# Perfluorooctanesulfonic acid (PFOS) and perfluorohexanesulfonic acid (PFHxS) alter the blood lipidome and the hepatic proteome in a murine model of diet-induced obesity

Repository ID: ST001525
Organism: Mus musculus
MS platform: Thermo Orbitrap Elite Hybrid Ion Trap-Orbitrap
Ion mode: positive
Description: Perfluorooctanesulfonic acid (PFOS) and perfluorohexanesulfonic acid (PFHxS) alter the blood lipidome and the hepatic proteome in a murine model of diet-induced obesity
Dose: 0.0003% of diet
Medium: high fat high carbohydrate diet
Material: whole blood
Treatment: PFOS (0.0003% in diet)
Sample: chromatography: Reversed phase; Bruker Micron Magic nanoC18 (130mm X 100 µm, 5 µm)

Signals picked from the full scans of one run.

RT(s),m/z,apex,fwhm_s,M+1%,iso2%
39,521.257,7.0e5,116,-,-
39,393.209,5.2e5,48,-,-
39,437.236,5.0e5,112,-,-
39,639.088,4.2e5,29,-,-
39,531.118,4.1e5,47,-,-
39,358.992,3.5e5,29,-,-
39,433.047,3.0e5,27,-,-
39,431.092,2.6e5,37,-,-
39,607.115,2.6e5,15,-,-
39,589.312,2.2e5,15,-,-
39,918.170,2.1e5,30,-,-
39,545.079,1.8e5,25,-,-
43,351.091,9.2e6,30,4,9
43,763.177,5.0e6,37,63,41
43,725.163,1.4e6,74,65,41
43,352.090,1.1e6,37,-,-
43,481.262,5.7e5,44,-,-
43,745.191,4.4e5,53,-,-
43,401.984,3.3e5,30,-,-
43,801.227,2.8e5,24,-,-
47,691.137,1.7e6,60,55,36
47,915.172,6.2e5,69,86,79
47,577.105,3.4e5,56,-,-
47,527.159,2.5e5,27,-,-
50,758.221,7.4e6,37,63,41
50,487.092,5.8e6,23,26,17
50,839.174,5.1e6,50,73,51
50,409.175,1.7e6,12,-,-
50,387.193,9.0e5,22,-,-
50,681.134,2.5e5,43,-,-
50,654.338,1.9e5,27,-,-
52,783.166,6.9e6,23,67,44
52,741.195,5.2e6,53,64,45
52,779.208,1.2e6,39,70,39
52,447.099,1.0e6,98,26,-
52,565.283,7.8e5,112,-,-
52,753.613,7.5e5,79,53,-
52,778.211,5.0e5,20,-,-
52,695.132,3.5e5,53,-,-
52,728.161,3.4e5,50,-,-
52,713.106,3.0e5,33,71,-
52,1337.341,2.1e5,31,-,-
56,637.108,9.0e5,40,48,32
56,774.253,3.3e5,39,-,-
56,838.215,2.4e5,29,-,-
56,733.557,2.0e5,50,-,-
56,481.154,2.0e5,19,-,-
59,411.094,1.4e8,16,36,18
59,389.112,1.8e6,16,-,-
59,415.087,1.3e6,10,-,-
59,395.120,5.6e5,12,-,-
59,605.136,4.7e5,70,-,-
59,693.153,3.5e5,51,-,-
59,844.170,2.7e5,50,-,-
59,547.095,2.5e5,47,-,-
59,402.982,2.4e5,33,-,-
59,812.612,1.9e5,47,-,-
62,1111.288,1.1e7,70,98,91
62,1041.266,4.1e6,70,-,-
62,1260.326,2.3e6,67,90,66
62,1259.325,1.7e6,70,-,-
62,1190.303,1.0e6,70,-,-
62,617.118,6.9e5,63,45,32
62,1023.237,6.2e5,85,-,-
62,546.353,5.6e5,85,-,-
62,874.200,4.8e5,71,64,-
62,948.219,4.7e5,70,74,-
62,790.621,4.5e5,85,-,-
62,1096.255,4.2e5,54,78,-
62,1333.344,3.8e5,63,116,102
62,1165.296,2.8e5,35,-,-
62,547.058,2.8e5,26,-,-
62,827.193,2.4e5,25,-,-
65,1038.270,1.5e7,72,91,-
65,561.111,1.2e7,16,34,23
65,1187.305,4.4e6,72,-,-
65,799.182,1.1e6,79,-,-
65,691.174,5.9e5,85,-,-
65,525.374,5.2e5,63,-,-
65,797.182,4.8e5,41,71,-
65,693.170,3.0e5,74,-,-
65,787.125,2.8e5,43,-,-
65,763.605,2.8e5,46,-,-
65,1373.336,2.7e5,59,-,-
65,623.041,1.9e5,50,-,-
65,1158.277,1.9e5,24,-,-
68,1299.318,1.6e6,81,-,-
68,1156.279,1.0e6,81,-,-
68,661.154,3.1e5,35,107,-
68,755.153,3.1e5,35,-,-
68,1265.320,2.7e5,49,-,-
72,713.124,2.6e5,56,-,-
75,931.203,7.5e5,71,83,74
75,800.182,6.5e5,82,-,-
75,1064.228,5.0e5,77,-,-
75,692.174,3.3e5,76,-,-
75,698.163,3.1e5,34,-,-
78,615.139,6.8e5,50,-,-
78,1191.301,5.4e5,71,-,-
82,634.150,1.3e7,76,-,-
82,524.371,2.0e6,66,-,-
82,593.157,1.9e6,76,50,33
82,609.309,7.4e5,112,-,-
82,819.209,7.2e5,53,-,-
82,653.141,5.0e5,66,-,-
82,477.231,4.1e5,112,-,-
84,485.113,3.6e8,13,44,28
84,445.120,3.7e7,19,27,18
84,429.089,2.8e7,25,24,18
84,463.131,8.9e6,13,27,18
84,489.105,5.1e6,13,19,-
84,359.028,3.9e6,58,-,-
84,636.147,2.5e6,76,-,-
84,501.108,2.4e6,68,27,-
84,480.158,1.8e6,16,-,-
84,475.004,1.0e6,58,38,-
84,469.139,8.5e5,10,-,-
84,470.087,7.4e5,13,-,-
84,711.127,7.4e5,62,59,-
84,801.180,5.6e5,65,47,-
84,569.314,4.1e5,108,-,-
84,651.125,3.4e5,47,-,-
84,859.163,3.2e5,53,-,-
84,621.113,3.2e5,65,-,-
88,815.213,5.1e6,88,74,56
88,889.232,4.7e6,66,74,59
88,489.055,2.2e6,61,33,28
88,784.585,1.2e6,92,58,-
88,400.985,1.2e6,55,29,-
88,579.122,9.4e5,76,37,-
88,418.995,7.1e5,54,-,-
88,653.124,6.5e5,86,51,-
88,455.120,6.1e5,52,-,-
88,732.553,5.6e5,94,-,-
88,1264.322,5.5e5,76,-,-
88,934.200,3.6e5,69,-,-
88,1118.282,3.4e5,67,-,-
88,616.140,3.2e5,45,-,-
88,662.653,2.8e5,51,-,-
88,861.144,2.5e5,26,-,-
91,1037.269,1.5e7,72,-,-
91,635.129,1.4e7,15,43,26
91,1040.268,8.2e6,70,-,-
91,963.251,6.2e6,68,85,74
91,758.569,5.7e6,77,41,-
91,1185.306,4.3e6,70,111,-
91,1188.305,3.4e6,68,56,-
91,610.184,3.2e6,51,47,28
91,810.600,2.2e6,80,50,-
91,1042.265,2.1e6,72,38,16
91,595.137,1.7e6,34,47,26
91,521.118,1.6e6,84,35,25
91,651.145,1.6e6,75,46,-
91,734.569,1.5e6,85,43,-
91,1007.243,1.3e6,85,-,-
91,667.176,1.2e6,76,60,34
91,563.074,1.1e6,101,-,-
91,1021.237,8.7e5,74,82,-
91,1062.253,7.3e5,58,-,-
91,549.022,6.4e5,98,-,-
91,873.200,6.0e5,75,-,-
91,762.602,4.9e5,65,-,-
91,1137.246,4.8e5,75,77,-
91,637.093,4.7e5,98,-,-
91,471.060,4.5e5,74,-,-
91,1084.257,4.4e5,75,-,-
91,786.146,4.4e5,49,-,-
91,706.538,4.1e5,77,-,-
91,829.172,4.0e5,47,-,-
91,1024.237,4.0e5,72,-,-
91,669.156,3.8e5,93,-,-
91,1095.253,3.7e5,68,-,-
91,580.105,3.1e5,65,-,-
91,469.081,3.0e5,16,-,-
94,788.616,3.5e6,85,50,-
94,782.568,2.8e6,70,54,-
94,1300.318,2.0e6,81,101,-
94,1005.221,1.8e6,34,91,85
94,786.600,1.3e6,92,54,-
94,814.632,6.3e5,88,-,-
94,753.174,5.9e5,52,61,-
94,653.335,5.7e5,112,-,-
94,947.218,5.5e5,75,-,-
94,1000.266,3.7e5,20,-,-
97,781.187,1.7e7,35,65,42
97,929.224,8.7e6,77,83,63
97,1151.280,6.0e6,81,104,97
97,575.126,5.6e6,38,37,60
97,760.586,2.7e6,86,51,-
97,1059.251,1.6e6,69,-,-
97,649.145,1.1e6,45,54,-
97,1062.227,8.2e5,81,84,-
97,1001.264,5.6e5,29,89,-
97,662.154,3.8e5,73,-,-
97,697.361,3.7e5,112,-,-
97,945.238,3.5e5,12,-,-
97,1210.267,2.9e5,79,-,-
100,1077.261,2.4e7,77,100,90
100,1003.243,7.1e6,77,91,69
100,1225.299,5.6e6,73,109,-
100,1133.269,3.2e6,73,110,93
100,985.233,1.9e6,55,87,59
100,1060.251,1.8e6,67,79,-
100,911.214,1.0e6,41,76,46
100,1091.277,8.2e5,71,89,72
100,1061.226,7.5e5,73,-,-
100,808.584,7.0e5,78,60,-
100,785.146,6.2e5,55,-,-
100,603.157,4.9e5,52,-,-
100,727.143,4.8e5,47,-,-
100,698.163,4.6e5,20,92,-
100,679.155,4.6e5,92,-,-
100,1374.337,4.3e5,71,87,70
100,1065.228,3.9e5,60,-,-
100,677.176,3.7e5,99,-,-
103,765.156,2.8e7,48,65,46
103,633.150,2.7e7,76,-,-
103,499.128,2.3e7,52,28,18
103,855.206,1.9e7,65,73,54
103,707.169,1.4e7,65,55,33
103,635.147,7.7e6,76,-,-
103,913.193,4.4e6,58,75,61
103,987.211,2.7e6,65,89,73
103,647.165,1.7e6,54,47,35
103,637.145,8.1e5,32,-,-
103,869.221,7.3e5,48,84,64
103,1008.243,5.4e5,81,-,-
103,795.203,5.3e5,42,53,64
103,1157.278,5.3e5,85,-,-
103,943.240,3.8e5,49,-,-
103,712.145,3.5e5,45,-,-
103,692.406,3.4e5,55,-,-
103,1234.358,3.2e5,17,109,-
103,1063.249,3.1e5,43,-,-
103,1205.312,3.1e5,22,-,-
105,425.109,1.6e7,64,18,14
105,1128.314,8.0e6,41,111,95
105,980.277,6.7e6,39,80,62
105,709.148,2.0e6,62,50,-
105,804.551,7.7e5,41,-,-
105,721.184,7.2e5,48,65,53
105,576.411,6.9e5,14,-,-
105,439.125,6.5e5,58,-,-
105,471.097,3.6e5,55,-,-
105,806.568,3.5e5,22,-,-
105,1160.340,3.4e5,26,-,-
105,560.328,3.4e5,16,-,-
105,1012.303,3.4e5,22,-,-
105,1090.319,3.0e5,14,-,-
108,924.269,6.1e6,45,81,69
108,1054.296,4.7e6,39,96,86
108,834.219,2.5e6,86,74,49
108,1294.362,2.0e6,36,107,107
108,529.139,1.8e6,36,27,-
108,395.062,6.7e5,26,-,-
108,620.437,5.8e5,17,-,-
108,790.247,5.4e5,35,-,-
108,513.144,5.4e5,51,-,-
108,565.070,5.0e5,112,-,-
108,699.164,5.0e5,58,78,-
108,774.216,4.9e5,42,-,-
108,532.384,4.8e5,14,-,-
108,535.134,4.7e5,38,-,-
108,648.380,4.5e5,58,-,-
108,832.240,4.2e5,26,101,-
108,661.655,4.1e5,26,-,-
108,545.133,3.6e5,20,-,-
108,497.167,3.4e5,22,-,-
108,751.195,3.2e5,26,-,-
108,625.246,2.9e5,14,-,-
111,1072.306,2.2e7,39,103,92
111,776.232,8.5e6,38,64,44
111,702.213,7.6e6,26,50,35
111,998.287,6.5e6,39,84,73
111,1220.343,6.0e6,39,119,-
111,1146.324,5.8e6,41,113,98
111,908.238,5.4e6,35,74,60
111,906.258,3.5e6,32,77,63
111,982.255,3.2e6,32,86,68
111,494.173,1.7e6,42,29,22
111,1086.321,9.2e5,39,83,90
111,860.201,8.2e5,68,-,-
111,716.229,6.9e5,35,58,-
111,1056.274,6.7e5,45,99,110
111,693.708,4.7e5,11,-,-
111,938.284,4.3e5,36,90,-
111,1369.381,4.1e5,33,88,-
114,760.201,3.6e7,35,68,47
114,850.250,1.7e7,32,72,54
114,628.195,8.1e6,35,47,26
114,780.551,1.5e6,45,49,-
114,857.185,1.3e6,42,71,56
114,642.210,1.3e6,42,49,31
114,864.266,9.2e5,39,83,60
114,686.182,8.2e5,48,61,-
114,852.229,8.2e5,24,78,62
114,805.554,4.1e5,35,-,-
114,756.552,4.0e5,84,-,-
114,1206.312,3.5e5,20,-,-
117,545.079,1.3e6,42,35,-
117,539.210,9.1e5,58,30,-
117,705.190,8.4e5,30,60,-
117,581.113,8.2e5,25,-,-
117,360.028,8.1e5,58,-,-
117,579.106,6.6e5,97,52,-
117,477.146,6.1e5,42,-,-
117,543.100,5.2e5,85,-,-
117,545.116,5.1e5,32,-,-
117,515.123,4.9e5,58,-,-
117,508.188,4.2e5,19,-,-
117,611.168,3.8e5,45,-,-
120,700.234,1.1e6,25,50,-
120,505.087,1.0e6,58,41,-
120,361.025,7.5e5,55,-,-
120,619.098,5.3e5,31,-,-
120,564.073,4.9e5,98,-,-
120,357.049,3.8e5,27,-,-
120,439.089,3.6e5,25,-,-
120,564.358,3.2e5,31,-,-
120,397.220,3.1e5,19,-,-
123,559.131,3.9e8,19,50,35
123,355.070,7.3e7,19,22,16
123,554.177,6.0e7,19,43,23
123,373.098,2.2e7,16,4,4
123,519.139,1.6e7,19,33,21
123,537.150,8.4e6,19,35,24
123,563.124,8.0e6,19,25,4
123,376.259,7.2e6,28,21,-
123,568.191,3.8e6,33,33,23
123,548.617,2.9e6,12,66,-
123,391.064,2.9e6,12,49,-
123,374.097,2.6e6,16,-,-
123,584.627,2.3e6,12,96,-
123,658.646,2.0e6,12,-,-
123,436.589,1.7e6,12,71,-
123,358.066,1.6e6,19,-,-
123,575.622,1.4e6,12,-,-
123,510.608,1.3e6,12,84,-
123,558.169,1.1e6,22,-,-
123,660.145,1.1e6,9,-,-
123,473.599,8.1e5,12,88,-
123,393.286,8.0e5,25,-,-
123,465.083,7.9e5,12,89,-
123,362.071,7.8e5,9,-,-
123,649.115,7.6e5,12,-,-
123,502.093,6.9e5,12,98,-
123,399.580,6.7e5,12,-,-
123,544.106,6.1e5,19,-,-
123,543.157,5.6e5,25,-,-
123,538.613,5.4e5,12,-,-
123,593.642,5.3e5,12,69,-
123,359.064,5.1e5,25,-,-
123,557.122,5.1e5,12,-,-
123,667.659,4.9e5,9,-,-
123,604.354,4.8e5,55,-,-
123,428.074,4.5e5,12,-,-
123,437.079,4.1e5,12,-,-
123,597.077,3.6e5,16,-,-
123,589.142,3.5e5,35,-,-
123,449.114,3.3e5,22,-,-
123,379.122,3.2e5,22,-,-
123,433.082,3.0e5,22,-,-
123,476.306,3.0e5,28,-,-
123,389.112,2.8e5,20,-,-
123,520.333,2.6e5,20,-,-
126,575.096,1.2e7,16,37,21
126,573.147,6.1e6,52,39,25
126,621.102,2.4e6,16,42,23
126,501.078,1.7e6,16,29,22
126,427.059,1.2e6,16,-,-
126,353.040,1.1e6,16,-,-
126,470.994,7.0e5,16,-,-
126,711.145,6.8e5,65,-,-
126,387.193,6.2e5,22,-,-
126,438.931,5.4e5,12,-,-
126,547.084,5.4e5,20,-,-
126,487.025,5.2e5,16,-,-
126,462.146,4.7e5,20,-,-
126,467.102,4.6e5,20,-,-
126,396.976,4.0e5,13,-,-
126,534.254,3.2e5,22,-,-
126,423.148,2.9e5,20,-,-
130,478.329,4.2e5,20,-,-
156,395.047,1.6e4,29,-,-
165,393.297,5.9e4,25,19,-
167,393.083,6.6e4,48,-,-
176,855.205,1.6e4,26,71,53
181,1072.306,4.2e4,26,103,90
181,850.250,4.1e4,26,77,55
181,834.219,1.8e4,26,72,53
181,1146.325,1.5e4,26,105,101
181,1220.344,1.4e4,26,100,109
185,1037.269,2.0e4,26,102,85
191,462.147,3.4e4,22,26,19
212,462.147,3.1e4,10,23,18
217,382.837,2.2e4,9,-,-
217,376.820,2.0e4,9,-,-
221,1037.270,8.5e4,25,104,90
221,815.214,5.2e4,25,75,55
221,1111.288,5.2e4,31,103,98
